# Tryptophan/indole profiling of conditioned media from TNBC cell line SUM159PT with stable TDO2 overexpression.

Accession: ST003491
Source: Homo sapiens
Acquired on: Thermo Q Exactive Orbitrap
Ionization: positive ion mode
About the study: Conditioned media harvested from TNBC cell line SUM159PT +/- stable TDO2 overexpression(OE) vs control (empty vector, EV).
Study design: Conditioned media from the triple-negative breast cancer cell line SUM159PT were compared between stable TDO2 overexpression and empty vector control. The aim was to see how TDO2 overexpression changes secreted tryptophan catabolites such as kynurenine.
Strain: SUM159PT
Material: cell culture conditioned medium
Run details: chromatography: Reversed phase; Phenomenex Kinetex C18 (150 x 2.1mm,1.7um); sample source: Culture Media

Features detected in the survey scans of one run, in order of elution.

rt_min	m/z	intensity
2.65	351.330	3.5e3
2.66	104.107	1.7e4
2.66	311.255	7.4e3
2.66	107.070	3.6e3
2.67	84.064	5.3e4
2.68	378.357	6.2e3
2.68	116.071	3.7e3
2.69	80.948	8.8e4
2.69	355.281	5.8e4
2.69	788.612	3.2e4
2.69	350.326	1.8e4
2.69	239.106	1.4e4
2.69	808.512	1.2e4
2.69	333.299	8.9e3
2.69	151.096	7.6e3
2.69	855.497	6.6e3
2.69	81.617	4.9e3
2.69	814.687	4.8e3
2.69	866.541	4.4e3
2.69	79.990	3.9e3
2.69	84.619	3.7e3
2.69	795.572	3.2e3
2.69	900.476	3.2e3
2.69	790.622	3.1e3
2.69	111.020	1.3e4
2.74	223.988	2.8e4
2.74	857.515	1.5e4
2.74	789.618	1.2e4
2.74	784.576	9.1e3
2.74	772.583	4.9e3
2.74	746.605	3.8e3
2.75	109.521	3.6e3
2.77	74.096	5.2e4
2.77	256.263	1.4e4
2.77	156.042	4.5e3
2.78	760.584	1.6e5
2.78	786.600	1.2e5
2.78	734.569	1.2e5
2.78	782.567	5.9e4
2.78	808.582	4.0e4
2.78	756.551	3.0e4
2.78	832.512	3.0e4
2.78	856.511	2.9e4
2.78	736.575	1.5e4
2.78	812.613	1.1e4
2.78	878.493	1.1e4
2.78	811.666	9.3e3
2.78	84.508	8.0e3
2.78	813.683	7.5e3
2.78	858.521	6.8e3
2.78	87.398	6.5e3
2.78	81.617	5.6e3
2.78	678.507	5.0e3
2.78	866.541	4.8e3
2.78	876.476	3.9e3
2.78	84.619	3.9e3
2.78	798.540	3.6e3
2.78	850.555	3.2e3
2.79	80.948	8.1e4
2.79	74.096	4.8e4
2.79	102.074	1.2e4
2.79	270.279	3.7e3
2.80	282.279	5.5e3
2.80	122.924	4.8e3
2.83	413.323	1.5e4
2.83	457.349	9.9e3
2.83	391.341	5.9e3
2.83	452.394	5.7e3
2.83	704.522	5.1e3
2.83	730.538	3.6e3
2.83	759.571	3.2e3
2.84	408.368	1.0e4
2.84	830.495	7.9e3
2.84	501.375	3.8e3
2.84	224.988	3.2e3
2.85	103.050	6.3e3
2.86	364.342	6.4e3
2.86	151.096	3.2e3
2.86	369.297	1.9e4
2.86	354.336	6.8e3
2.86	325.271	6.5e3
2.87	101.071	2.8e5
2.87	74.096	5.8e4
2.87	226.180	2.3e4
2.87	84.057	1.1e4
2.87	209.153	6.3e3
2.87	408.308	5.1e3
2.87	198.185	3.8e3
2.87	107.070	3.5e3
2.88	140.082	2.1e4
2.90	87.398	4.2e3
2.92	104.107	2.9e4
2.92	76.039	8.2e3
2.92	158.154	6.2e3
2.92	86.096	5.8e3
2.93	244.190	1.2e4
2.94	228.196	2.4e4
2.94	368.425	6.2e3
2.96	122.924	5.7e3
2.96	112.087	3.1e3
